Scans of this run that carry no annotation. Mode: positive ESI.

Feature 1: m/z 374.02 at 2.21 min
m/z;rel. int.
226.88;100.0
199.08;11.5
147.97;10.2
355.99;9.9
364.84;9.8
359.29;4.6
343.46;4.4
351.52;3.8
365.77;3.5
354.54;3.1
341.35;3.0
368.55;2.7
300.73;2.6
346.86;2.6
363.84;2.5
344.58;2.3
129.95;2.3
367.41;2.2
371.00;2.1
338.01;2.0

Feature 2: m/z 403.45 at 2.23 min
m/z;rel. int.
385.04;100.0
364.79;51.4
393.66;41.9
366.88;35.7
394.58;28.3
227.02;24.0
371.74;20.9
388.41;17.7
313.93;13.4
358.14;12.8
374.57;12.2
284.03;11.9
386.55;11.4
203.00;11.3
381.58;10.0
366.17;9.8
295.96;9.0
367.92;8.2
245.11;8.2
335.77;7.7
380.57;7.3
334.80;6.7

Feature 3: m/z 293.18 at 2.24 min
m/z;rel. int.
275.00;100.0
269.68;46.8
163.97;36.9
284.14;18.4
270.36;15.6
201.07;14.8
145.92;13.2
270.97;12.1
262.29;11.8
268.95;11.8
99.91;10.7
277.81;10.7
283.45;9.3
275.86;9.0
261.06;9.0
286.55;8.8
281.28;8.3
228.95;8.1
287.37;7.6
121.84;7.5
248.60;7.1
285.18;6.6

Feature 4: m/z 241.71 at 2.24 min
m/z;rel. int.
219.90;100.0
241.81;95.5
196.02;88.8
226.84;78.9
231.78;69.2
223.56;64.2
227.79;52.6
230.18;51.7
235.10;50.0
218.60;49.5
230.91;47.9
212.77;38.3
232.79;37.0
224.30;30.4
237.14;25.9
225.97;23.0
199.94;22.0
174.74;20.8
217.91;20.2
197.10;19.6
170.87;19.1
205.34;18.7

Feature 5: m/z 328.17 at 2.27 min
m/z;rel. int.
212.95;100.0
115.81;91.2
305.80;74.3
304.65;70.8
318.99;64.9
309.92;34.2
121.86;34.2
215.01;33.8
322.57;24.7
319.71;23.8
316.18;22.7
295.68;21.3
210.81;21.1
311.41;18.7
328.03;17.5
299.48;17.3
321.90;16.2
313.95;16.1
269.86;13.4
296.81;12.9
318.36;12.8
271.06;12.7

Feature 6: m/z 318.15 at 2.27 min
m/z;rel. int.
200.95;100.0
186.82;81.8
299.92;71.4
294.65;68.7
303.10;37.0
289.58;24.5
229.02;23.8
304.06;20.5
311.50;18.7
296.08;18.0
312.53;18.0
309.17;16.4
281.88;15.0
310.16;12.0
258.47;11.9
271.95;11.2
296.96;10.4
132.00;10.4
172.90;9.9
318.22;8.8
212.90;8.6
300.84;8.3

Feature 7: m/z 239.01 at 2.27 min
m/z;rel. int.
238.72;100.0
220.91;78.4
233.57;70.7
215.72;58.9
196.65;42.1
160.58;32.1
202.78;27.3
142.84;24.5
172.54;24.4
184.63;18.3
225.40;18.2
224.28;16.4
218.83;15.1
232.33;14.2
229.84;14.0
178.96;13.0
235.75;11.9
214.88;10.8
228.63;10.7
210.83;10.2
119.98;9.6
177.89;9.5

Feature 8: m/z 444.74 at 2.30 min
m/z;rel. int.
400.27;100.0
435.84;67.1
391.23;60.1
218.96;35.7
355.03;35.4
426.99;34.5
382.12;32.3
426.04;28.2
312.07;25.0
421.93;23.6
326.71;23.4
217.98;23.4
369.07;18.7
298.05;17.7
232.11;16.8
435.05;16.5
201.11;13.8
340.93;13.4
386.96;13.3
416.51;13.2
415.28;13.1
423.20;12.3

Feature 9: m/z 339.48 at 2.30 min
m/z;rel. int.
315.72;100.0
333.27;38.7
330.85;32.5
330.06;28.8
293.88;26.2
321.00;22.8
310.70;19.8
321.91;18.2
308.05;15.7
293.23;15.2
260.89;15.1
191.92;13.7
323.96;13.6
292.60;13.0
316.91;12.5
317.91;12.4
309.21;11.7
332.26;11.0
312.29;9.7
258.10;9.3
337.66;9.0
274.15;8.7

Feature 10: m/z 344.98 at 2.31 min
m/z;rel. int.
335.65;100.0
326.88;76.0
263.80;71.9
330.06;63.9
332.72;60.3
336.42;57.8
213.97;56.6
321.62;50.1
338.80;45.1
322.92;37.8
212.88;37.1
314.59;34.7
203.05;30.3
242.75;29.4
317.25;28.8
300.84;26.2
344.60;26.0
298.93;25.0
228.00;23.9
334.89;23.7
313.91;23.1
323.78;22.7

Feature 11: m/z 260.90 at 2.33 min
m/z;rel. int.
131.97;100.0
232.91;82.1
186.93;51.7
85.84;33.1
147.83;29.4
244.21;25.9
242.76;24.4
245.70;22.0
215.10;20.2
237.64;19.7
255.53;16.2
260.82;13.6
198.09;10.7
202.94;9.6
218.69;9.2
123.99;8.3
254.61;8.2
252.17;7.2
246.88;7.0
214.44;6.5
258.27;6.1
231.78;5.0

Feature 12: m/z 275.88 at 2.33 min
m/z;rel. int.
257.89;100.0
252.57;90.6
270.74;66.8
266.92;52.9
269.98;51.8
230.11;37.1
253.25;34.5
260.91;32.6
247.68;28.3
194.92;26.6
261.75;26.6
147.00;25.8
259.15;25.6
256.92;23.8
276.15;22.6
245.90;21.4
264.66;20.9
265.67;18.8
267.72;15.8
249.01;15.7
232.34;15.6
263.86;15.4

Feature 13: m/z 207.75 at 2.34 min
m/z;rel. int.
202.72;100.0
147.96;52.5
184.86;11.4
149.01;7.8
207.64;7.0
133.98;6.8
198.23;6.6
179.46;5.2
130.80;4.6
151.86;4.1
197.43;4.0
163.06;3.8
146.62;3.4
189.98;3.3
193.72;3.0
189.12;3.0
118.95;2.9
135.02;2.8
105.05;2.7
178.18;2.6
199.07;2.1
120.88;2.0

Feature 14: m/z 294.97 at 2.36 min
m/z;rel. int.
165.97;100.0
135.92;32.0
276.97;29.0
119.89;26.4
271.67;20.8
278.04;15.4
266.90;9.0
285.77;8.9
283.04;8.6
289.35;8.1
286.87;7.2
280.20;6.2
182.01;4.9
248.92;4.7
270.89;4.5
284.26;4.4
231.98;4.0
251.19;4.0
290.90;3.8
264.02;3.6
258.98;3.5
147.93;3.4

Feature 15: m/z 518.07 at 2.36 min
m/z;rel. int.
500.05;100.0
400.98;50.1
319.91;34.9
482.04;32.0
382.97;26.7
499.32;20.1
413.06;8.9
300.00;8.4
508.35;7.4
509.06;7.3
202.92;6.6
301.88;5.7
497.86;5.0
436.75;4.9
385.18;4.2
464.15;4.2
486.35;4.0
435.75;3.7
470.46;3.7
487.94;3.6
198.98;3.5
258.21;3.2

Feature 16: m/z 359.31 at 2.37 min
m/z;rel. int.
349.77;100.0
269.93;71.6
350.78;54.4
340.97;47.8
335.60;43.1
227.98;41.4
198.90;32.7
188.95;27.6
349.06;23.6
337.83;22.9
241.87;22.5
343.28;21.8
337.08;21.1
330.13;20.3
299.97;18.1
327.25;17.9
255.97;17.3
339.17;16.9
331.18;16.2
334.58;15.0
342.11;14.3
328.27;14.3

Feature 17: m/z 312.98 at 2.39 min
m/z;rel. int.
294.61;100.0
289.61;86.6
304.22;70.3
307.33;63.1
204.69;49.5
290.70;28.6
277.13;26.0
148.83;24.0
303.44;19.6
298.01;18.5
312.72;13.6
306.39;13.6
255.55;12.5
300.07;11.3
305.16;10.9
170.01;10.5
298.88;8.6
293.86;8.6
238.10;8.6
284.64;8.0
278.13;7.8
214.83;7.5

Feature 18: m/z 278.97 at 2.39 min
m/z;rel. int.
204.63;100.0
255.76;50.0
269.77;33.3
260.92;29.2
165.89;21.3
85.86;20.9
148.92;18.3
273.34;17.7
264.22;13.4
218.85;13.0
255.14;10.3
250.91;10.3
272.44;10.1
115.80;9.5
276.22;9.3
258.92;9.1
247.81;9.1
256.68;8.6
242.61;8.5
248.69;8.2
262.20;8.1
202.47;7.5

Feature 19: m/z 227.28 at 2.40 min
m/z;rel. int.
210.02;100.0
208.98;21.1
192.04;19.6
166.01;9.1
210.98;6.9
212.16;5.6
203.80;5.5
199.08;5.2
218.01;5.1
221.78;4.9
181.02;4.8
212.95;4.3
216.93;3.6
186.23;3.3
190.80;3.3
182.00;2.8
221.04;2.4
163.88;2.3

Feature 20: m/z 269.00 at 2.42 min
m/z;rel. int.
263.45;100.0
250.99;55.7
245.66;54.2
246.62;53.6
264.98;41.9
253.74;32.4
210.72;31.6
259.54;29.6
258.49;27.8
254.75;26.3
260.44;25.8
208.61;25.6
209.67;18.6
256.86;18.5
266.02;16.1
262.58;13.6
252.02;13.3
226.29;11.5
255.64;11.5
229.13;10.5
269.16;10.4
240.13;10.2

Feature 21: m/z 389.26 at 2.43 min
m/z;rel. int.
371.10;100.0
379.57;82.5
367.63;57.4
380.25;46.6
381.29;43.0
374.02;42.7
366.51;28.0
340.35;20.0
365.52;19.9
357.37;19.0
383.76;18.0
212.95;15.0
318.90;14.8
353.46;14.4
384.48;14.0
331.30;13.6
371.90;13.4
378.45;13.1
382.68;12.5
269.91;11.8
346.94;11.6
226.89;11.4

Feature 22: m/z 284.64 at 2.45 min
m/z;rel. int.
275.86;100.0
252.98;97.2
270.29;88.6
275.12;85.7
261.81;75.8
260.78;69.5
234.98;66.1
262.91;62.6
266.29;52.2
273.79;48.7
256.77;40.6
278.24;37.6
253.64;36.0
279.25;29.9
274.50;28.7
267.27;24.2
269.43;20.4
272.61;20.2
218.15;19.4
255.36;17.6
239.19;15.3
284.52;15.0

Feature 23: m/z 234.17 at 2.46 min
m/z;rel. int.
229.51;100.0
211.80;96.1
210.99;19.9
218.84;19.3
228.87;14.9
215.98;14.2
223.36;14.0
104.87;12.6
224.56;11.4
193.80;10.2
219.85;6.7
188.10;6.5
230.73;6.5
177.25;6.4
190.90;5.9
206.37;5.8
127.77;5.5
207.03;5.1
217.16;5.0
222.41;4.8
197.48;4.6
178.17;4.5

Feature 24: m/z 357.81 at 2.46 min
m/z;rel. int.
342.86;100.0
254.03;94.9
348.80;93.8
335.28;72.4
349.78;62.5
357.83;49.5
325.80;39.2
328.32;34.2
351.82;34.1
329.90;34.1
346.51;32.2
342.23;28.1
297.87;27.1
303.55;24.6
227.00;24.5
351.09;23.9
326.91;23.0
339.87;22.7
341.44;22.1
242.27;21.9
312.11;21.6
268.18;21.2

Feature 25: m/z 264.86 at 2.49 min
m/z;rel. int.
119.90;100.0
165.92;54.3
183.72;52.1
255.51;39.5
241.55;37.2
246.92;28.8
218.86;17.0
256.24;16.6
182.92;13.0
254.79;9.9
225.44;9.6
246.11;9.4
250.89;6.7
115.78;6.6
219.75;6.3
174.70;5.9
191.71;5.8
176.76;4.5
259.33;4.5
144.78;4.4
234.91;4.1
264.77;4.0

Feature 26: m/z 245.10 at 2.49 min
m/z;rel. int.
221.61;100.0
85.83;66.2
239.52;31.7
199.12;30.0
226.81;14.6
216.89;8.5
238.85;7.1
222.65;7.0
132.00;5.8
184.83;5.0
245.00;4.1
214.52;3.9
241.25;3.7
230.07;3.6
234.61;3.0
196.90;3.0
208.98;2.9
185.95;2.6

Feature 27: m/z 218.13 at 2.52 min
m/z;rel. int.
201.05;100.0
194.89;13.4
158.01;12.8
205.80;7.1
212.55;5.7
158.92;4.9
175.05;4.8
189.88;4.1
199.81;2.2
202.13;2.1

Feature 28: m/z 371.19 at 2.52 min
m/z;rel. int.
362.09;100.0
349.56;51.6
356.22;37.5
353.22;36.2
348.64;32.0
364.94;31.7
359.60;28.7
318.47;27.1
306.27;26.9
355.17;23.9
297.22;22.4
360.59;21.1
327.02;20.4
313.19;19.9
357.16;19.9
365.85;19.6
347.43;19.1
361.38;18.6
312.13;14.4
340.90;14.0
342.69;13.9
290.24;13.7

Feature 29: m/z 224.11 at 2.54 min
m/z;rel. int.
218.60;100.0
200.76;16.6
205.84;4.9
203.74;3.6
215.30;2.7
214.34;2.1

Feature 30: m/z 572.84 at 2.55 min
m/z;rel. int.
526.76;100.0
554.42;94.6
563.62;92.1
549.28;85.2
555.23;73.1
483.76;62.8
426.98;50.8
537.36;45.8
440.52;44.6
536.74;44.3
426.30;43.8
552.35;37.7
492.07;34.2
455.27;33.3
480.00;33.1
413.32;33.0
457.08;32.1
527.68;29.4
369.08;29.0
535.30;28.1
556.53;27.0
543.42;25.3

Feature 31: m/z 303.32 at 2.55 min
m/z;rel. int.
244.04;100.0
245.21;14.7
287.94;11.3
291.39;8.6
143.94;7.3
215.05;6.7
263.97;6.4
228.07;6.2
293.80;5.8
279.68;4.8
199.93;4.6
288.90;3.9
285.28;3.8
214.09;3.3
296.87;3.1
170.94;2.9
201.08;2.7
292.62;2.6
158.09;2.6
284.49;2.4
171.97;2.4
280.76;2.4

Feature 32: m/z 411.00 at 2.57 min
m/z;rel. int.
364.79;100.0
304.75;27.9
244.99;23.1
334.69;14.0
401.54;8.4
402.45;7.9
387.57;7.2
382.56;7.0
249.09;6.8
393.03;6.3
380.87;5.8
381.87;5.3
345.08;4.0
331.23;3.6
398.94;3.4
304.00;3.4
389.07;3.3
274.73;3.3
410.89;3.2
395.86;2.9
400.47;2.8
316.74;2.7

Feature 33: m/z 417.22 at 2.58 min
m/z;rel. int.
398.99;100.0
408.09;46.0
393.78;36.2
380.81;25.2
401.98;23.1
300.04;22.6
394.87;20.0
397.79;19.2
285.58;17.8
400.03;17.4
407.43;17.1
371.26;16.3
378.76;16.0
402.70;14.0
327.91;13.4
312.78;13.0
385.33;12.5
395.73;12.4
392.86;12.3
357.38;12.1
400.79;11.9
350.52;11.5

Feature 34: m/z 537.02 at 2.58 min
m/z;rel. int.
527.90;100.0
505.44;54.2
517.87;45.6
514.74;41.3
513.33;34.7
518.99;29.9
492.06;27.6
525.32;26.7
519.72;24.4
425.51;23.9
390.30;23.8
493.20;20.3
419.85;17.5
474.29;17.1
528.91;16.3
473.13;15.5
483.48;15.0
508.43;14.7
491.02;13.9
311.29;13.7
475.57;13.0
509.08;12.7

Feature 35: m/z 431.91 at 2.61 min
m/z;rel. int.
412.83;100.0
422.43;89.8
410.55;75.5
413.49;71.1
411.71;51.3
414.15;49.8
355.21;47.6
341.92;39.3
299.91;36.1
395.19;34.8
406.98;32.6
423.20;32.0
226.80;31.1
204.97;29.8
409.11;28.7
299.02;27.1
285.02;26.5
246.56;26.0
387.93;25.6
396.56;24.4
260.93;23.9
409.73;23.5

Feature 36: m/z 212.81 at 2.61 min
m/z;rel. int.
212.82;100.0
195.06;81.2
204.25;71.2
202.53;53.3
167.13;44.2
198.87;36.6
190.56;25.7
208.28;25.7
174.65;24.1
69.77;20.8
123.96;17.4
116.05;17.2
177.03;14.7
200.90;14.7
127.00;14.5
198.14;13.7
178.35;13.4
171.25;13.3
184.53;13.0
163.14;13.0
157.17;11.9
72.01;10.0

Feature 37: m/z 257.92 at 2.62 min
m/z;rel. int.
234.73;100.0
233.67;13.5
239.90;11.4
252.54;9.3
235.50;9.0
251.62;8.5
248.97;4.9
247.96;3.7
247.16;3.2
210.75;3.0
199.68;2.9
241.12;2.9
243.65;2.7
225.92;2.6
200.66;2.6
254.38;2.5
231.36;2.4

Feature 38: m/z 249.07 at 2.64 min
m/z;rel. int.
225.61;100.0
188.87;79.0
243.53;23.5
230.94;22.6
218.88;17.7
242.80;14.2
206.74;12.2
172.66;11.4
190.55;8.6
176.84;8.4
235.43;8.3
220.87;6.7
146.82;6.1
234.74;5.6
158.85;5.3
202.59;4.6
200.66;4.1
128.83;3.5
205.93;3.1
142.81;3.0
155.02;3.0
240.04;2.9

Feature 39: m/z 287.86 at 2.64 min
m/z;rel. int.
264.65;100.0
170.95;77.7
281.47;77.6
279.08;77.3
269.21;70.2
269.89;63.3
156.96;62.2
267.44;58.1
282.51;54.8
287.76;50.2
198.78;46.5
273.58;41.5
243.10;39.6
132.00;36.2
266.72;34.5
227.31;31.8
242.16;30.7
278.15;25.2
255.51;24.2
271.01;24.0
211.73;21.9
265.39;21.4

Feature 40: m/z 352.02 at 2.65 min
m/z;rel. int.
328.64;100.0
186.86;95.3
333.93;85.0
165.93;69.6
346.19;35.2
342.47;32.9
343.35;22.2
319.40;21.7
336.64;20.5
345.23;17.8
119.93;13.1
321.86;12.5
294.59;10.4
348.51;10.2
320.87;10.0
159.06;9.9
344.27;9.3
347.41;9.3
317.22;9.2
337.92;9.0
227.01;8.2
291.48;7.4

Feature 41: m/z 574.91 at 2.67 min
m/z;rel. int.
562.17;100.0
556.07;89.1
557.01;79.2
565.45;75.7
566.50;65.7
555.30;57.5
514.73;56.8
538.53;51.5
528.75;47.6
427.04;43.9
530.73;37.0
539.20;36.6
399.19;34.7
498.61;34.7
559.94;32.5
373.35;31.5
527.96;27.7
468.26;26.1
426.23;25.2
531.47;25.0
548.23;24.0
341.15;23.5

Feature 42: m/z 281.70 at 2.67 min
m/z;rel. int.
258.63;100.0
263.91;24.3
281.83;15.6
272.45;15.1
276.17;13.8
263.02;12.8
221.45;12.3
250.20;12.1
266.35;11.9
273.23;11.0
269.61;10.0
235.68;9.7
119.92;9.5
277.08;8.2
243.86;8.1
181.72;7.7
231.44;6.7
267.06;6.5
261.86;6.0
204.17;5.4
270.56;5.0
254.69;4.9

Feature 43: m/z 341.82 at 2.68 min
m/z;rel. int.
332.28;100.0
318.66;88.6
333.24;72.6
318.04;45.5
319.45;43.4
336.43;42.7
323.22;40.0
324.19;37.0
320.11;33.9
260.35;26.4
224.55;21.9
325.98;21.3
311.19;16.9
330.30;16.6
226.80;15.5
263.99;14.8
341.93;14.0
297.94;13.9
335.12;13.7
331.16;13.0
327.65;13.0
304.90;12.4

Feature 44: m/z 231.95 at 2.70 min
m/z;rel. int.
231.77;100.0
208.68;10.6
214.00;8.5
186.73;6.0
71.79;5.4
219.49;5.3
171.97;4.6
185.87;4.5
214.98;4.4
203.83;4.3
222.37;3.6
129.82;3.4
226.75;3.3
221.49;3.1
72.82;3.1
218.05;2.7
220.57;2.6
189.78;2.4
196.01;1.9
225.74;1.7
175.88;1.6
86.88;1.6

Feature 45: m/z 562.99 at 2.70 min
m/z;rel. int.
365.06;100.0
526.76;90.6
544.06;70.2
406.83;47.1
545.32;32.5
457.10;27.3
444.95;22.5
553.39;18.9
357.94;17.6
526.12;17.0
482.07;14.4
439.20;10.0
541.26;9.9
550.35;9.9
549.55;9.6
554.63;8.0
481.20;7.9
546.53;7.8
540.21;7.2
517.03;7.0
533.92;6.7
473.40;6.1

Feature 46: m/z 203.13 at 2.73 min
m/z;rel. int.
193.77;100.0
174.76;54.1
85.83;36.3
184.85;26.7
131.86;24.2
175.95;22.4
146.69;18.4
192.51;16.5
156.87;13.4
198.56;13.4
160.64;12.0
197.38;11.0
179.68;10.1
128.94;7.6
172.90;5.5
188.96;5.2
115.88;4.6
191.85;2.7
186.06;2.7
191.05;2.7
112.95;2.7
98.86;2.4

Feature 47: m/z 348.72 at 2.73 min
m/z;rel. int.
325.59;100.0
339.05;21.5
326.63;20.2
339.68;19.0
340.33;17.0
331.03;11.2
330.08;10.9
317.52;8.3
309.50;7.6
336.33;7.4
333.04;7.3
337.15;7.1
267.68;6.0
324.37;5.6
327.42;5.5
310.43;5.2
334.20;5.2
135.85;5.1
289.25;5.0
296.22;4.9
298.00;4.9
290.07;4.5

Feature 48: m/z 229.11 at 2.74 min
m/z;rel. int.
115.80;100.0
210.95;20.0
205.91;18.5
218.42;15.0
150.96;11.2
200.92;9.9
223.12;9.0
129.95;8.4
220.01;8.2
219.32;7.2
184.90;7.1
212.08;6.9
192.79;6.8
85.89;6.3
217.14;6.2
183.15;6.2
139.00;5.7
142.04;5.5
223.96;5.3
134.97;4.6
143.01;4.6
215.43;4.4

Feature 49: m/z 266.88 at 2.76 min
m/z;rel. int.
243.67;100.0
257.62;48.3
248.81;47.1
254.60;28.8
266.56;27.4
260.88;24.0
166.15;23.5
190.96;23.1
246.89;22.2
253.52;19.7
208.37;19.0
258.78;17.9
263.44;16.7
220.88;14.7
158.47;13.9
242.97;13.9
208.97;12.2
203.23;12.1
241.11;12.1
238.58;10.6
209.76;10.5
201.59;10.3

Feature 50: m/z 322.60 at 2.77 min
m/z;rel. int.
299.61;100.0
294.64;40.4
313.50;17.0
276.88;14.5
293.90;8.5
317.45;7.7
322.66;5.7
304.00;5.1
305.03;4.2
316.36;4.0
310.83;3.8
310.09;3.5
186.96;3.0
200.76;3.0
300.86;3.0
318.88;2.9
308.41;2.8
312.68;2.8
166.11;2.5
311.45;2.4
307.70;2.3
130.03;2.1

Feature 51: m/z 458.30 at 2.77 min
m/z;rel. int.
369.05;100.0
440.14;49.0
448.95;43.0
452.36;34.8
368.43;32.2
434.99;27.1
246.12;25.4
436.50;24.3
341.07;22.9
440.99;22.7
325.82;22.7
437.46;17.5
449.68;17.5
376.95;16.7
450.47;13.6
441.63;12.5
397.91;11.6
438.23;10.3
342.22;10.2
435.67;10.1
427.74;9.9
434.27;9.3

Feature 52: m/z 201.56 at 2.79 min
m/z;rel. int.
156.98;100.0
113.80;63.0
85.83;49.3
184.16;32.8
183.12;26.5
140.93;25.9
195.63;23.4
186.18;20.0
158.99;20.0
141.95;18.3
158.31;15.5
174.97;11.7
192.99;11.5
131.94;11.1
191.01;10.6
139.86;10.5
156.13;10.3
172.99;10.1
59.87;8.8
201.52;8.6
144.92;8.5
114.94;8.3

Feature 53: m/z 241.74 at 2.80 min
m/z;rel. int.
227.31;100.0
236.78;54.5
228.14;52.6
232.90;51.4
195.92;46.3
235.08;39.8
231.71;36.9
218.63;34.3
212.41;31.9
240.00;30.7
223.94;29.6
235.77;26.0
229.60;22.3
128.98;18.2
242.02;17.8
182.19;17.4
230.88;16.8
214.03;16.2
150.14;15.7
173.54;14.1
161.79;12.4
166.99;12.2

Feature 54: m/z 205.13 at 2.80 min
m/z;rel. int.
188.00;100.0
194.59;96.5
200.74;73.1
176.86;53.6
199.54;45.7
195.64;20.8
186.95;19.5
193.41;13.4
204.76;13.1
162.86;7.5
149.02;7.4
191.05;6.8
158.84;6.8
189.74;5.2
175.88;5.1
181.74;5.1
177.95;5.0
201.85;5.0
196.47;4.8
119.94;4.5
203.01;4.4
71.95;4.2

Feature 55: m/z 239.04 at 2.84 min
m/z;rel. int.
220.86;100.0
238.77;85.7
233.47;54.3
215.74;34.1
172.83;28.0
143.01;26.5
196.63;25.8
202.95;23.0
160.90;21.0
228.64;18.4
160.25;14.6
154.89;13.8
178.92;12.6
202.13;12.3
236.19;10.7
235.26;10.3
211.38;9.4
214.72;9.2
146.80;9.0
218.46;8.6
186.89;6.4
226.43;6.3

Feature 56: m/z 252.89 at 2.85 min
m/z;rel. int.
234.85;100.0
242.78;98.1
229.71;92.7
247.08;81.8
225.02;74.6
244.40;64.3
252.84;57.5
232.97;51.3
240.69;48.4
231.88;44.6
204.52;40.0
238.01;39.5
217.07;28.5
238.82;28.3
250.19;28.0
166.17;27.4
196.78;27.3
200.00;24.3
235.88;22.8
174.94;22.5
136.52;20.7
207.08;19.9

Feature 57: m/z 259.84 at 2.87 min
m/z;rel. int.
214.23;100.0
236.87;48.2
242.02;47.2
254.59;45.8
147.01;32.0
245.48;27.8
248.46;26.9
243.26;25.7
260.23;24.8
111.87;21.9
256.46;20.2
241.32;19.8
250.57;19.6
224.05;19.5
238.46;19.1
202.60;17.5
201.08;17.5
211.23;16.7
160.03;16.6
170.81;16.3
228.08;15.4
199.84;14.9

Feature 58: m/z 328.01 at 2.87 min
m/z;rel. int.
304.78;100.0
318.72;94.5
215.09;55.4
211.10;55.1
213.04;55.0
115.96;41.4
315.92;39.6
229.23;38.5
304.14;34.1
319.55;31.1
322.53;30.9
310.14;30.3
306.09;27.7
299.48;25.4
183.02;23.3
196.90;22.8
292.07;22.7
313.77;19.8
286.59;18.6
317.33;17.6
210.46;16.6
309.50;16.0

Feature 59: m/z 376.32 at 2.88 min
m/z;rel. int.
358.03;100.0
354.15;98.3
366.94;82.8
367.78;54.7
363.82;52.3
352.82;41.3
365.81;40.0
362.12;34.2
307.43;32.3
328.67;32.1
355.28;31.9
264.87;29.8
331.06;29.6
331.87;29.4
285.74;28.8
352.15;28.8
344.07;24.1
327.90;22.7
235.50;21.5
332.92;20.5
359.11;20.3
284.72;19.4

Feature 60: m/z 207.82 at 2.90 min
m/z;rel. int.
147.94;100.0
202.73;61.1
184.78;12.7
182.85;4.7
130.83;4.4
201.77;3.8
191.18;3.4
121.93;3.4
198.32;3.0
127.84;2.7
163.02;2.5
189.85;2.4
129.51;2.4
166.45;2.2
199.77;2.2
204.36;2.2
165.32;2.1

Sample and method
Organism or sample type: Hyalidium penicilliforme
Acquired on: LTQ Advantage Max spectrometer
Method: LTQ Advantage Max
Dataset: Cyanobacteria, Hyalidium penicilliforme
Repository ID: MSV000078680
